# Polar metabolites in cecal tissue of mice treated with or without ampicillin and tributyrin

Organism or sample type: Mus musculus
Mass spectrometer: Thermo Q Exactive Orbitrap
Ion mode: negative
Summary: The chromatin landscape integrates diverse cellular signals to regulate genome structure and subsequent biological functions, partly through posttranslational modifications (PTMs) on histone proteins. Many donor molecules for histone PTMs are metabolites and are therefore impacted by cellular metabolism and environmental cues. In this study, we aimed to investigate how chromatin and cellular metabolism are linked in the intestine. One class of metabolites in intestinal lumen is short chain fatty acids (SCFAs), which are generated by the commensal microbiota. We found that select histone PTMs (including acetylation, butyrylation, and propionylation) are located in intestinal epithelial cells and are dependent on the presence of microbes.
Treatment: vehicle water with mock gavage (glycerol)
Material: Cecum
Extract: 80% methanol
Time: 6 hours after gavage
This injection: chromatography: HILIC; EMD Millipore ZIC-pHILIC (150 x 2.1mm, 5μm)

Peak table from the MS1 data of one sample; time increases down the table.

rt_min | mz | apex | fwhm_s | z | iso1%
7.33 | 144.103 | 3.1e5 | 20 | 1 | 14
7.33 | 302.066 | 2.5e5 | 19 | - | -
7.33 | 69.009 | 1.4e5 | 9 | - | -
7.33 | 304.063 | 7.5e4 | 19 | - | -
7.33 | 144.057 | 6.7e4 | 34 | - | -
7.33 | 135.031 | 5.5e4 | 7 | - | -
7.33 | 366.015 | 5.0e4 | 7 | - | -
7.33 | 124.007 | 5.0e4 | 22 | - | -
7.33 | 477.177 | 1.2e5 | 26 | 1 | 20
7.33 | 625.273 | 4.3e4 | 17 | 1 | 33
7.36 | 72.993 | 1.8e5 | 7 | - | -
7.36 | 329.085 | 8.9e4 | 19 | - | -
7.36 | 202.051 | 5.6e4 | 15 | - | -
7.36 | 150.031 | 4.9e4 | 11 | - | -
7.36 | 61.024 | 4.3e4 | 73 | - | -
7.36 | 458.262 | 2.8e5 | 17 | 1 | 21
7.39 | 128.010 | 3.8e5 | 134 | - | -
7.39 | 93.046 | 1.0e5 | 24 | - | -
7.39 | 183.991 | 4.7e4 | 22 | - | -
7.40 | 691.332 | 1.1e5 | 28 | - | -
7.42 | 206.997 | 1.1e5 | 26 | - | -
7.42 | 194.049 | 9.5e4 | 24 | - | -
7.42 | 288.071 | 5.8e4 | 26 | - | -
7.42 | 379.249 | 5.5e4 | 63 | - | -
7.42 | 196.062 | 4.3e4 | 24 | - | -
7.43 | 553.338 | 7.4e4 | 34 | 1 | 34
7.45 | 72.994 | 1.7e5 | 13 | - | -
7.45 | 228.051 | 1.1e5 | 17 | - | -
7.45 | 163.007 | 6.7e4 | 23 | - | -
7.45 | 218.997 | 5.4e4 | 19 | - | -
7.46 | 468.104 | 3.6e5 | 70 | - | -
7.46 | 525.271 | 4.2e4 | 17 | 1 | 30
7.48 | 202.072 | 6.3e4 | 19 | - | -
7.48 | 243.124 | 5.0e4 | 22 | - | -
7.52 | 110.976 | 1.8e5 | 8 | - | -
7.55 | 164.986 | 4.1e5 | 25 | 1 | 7
7.55 | 91.040 | 2.3e5 | 19 | - | -
7.55 | 184.061 | 9.3e4 | 25 | - | -
7.55 | 238.076 | 8.3e4 | 38 | - | -
7.55 | 301.108 | 6.8e4 | 12 | - | -
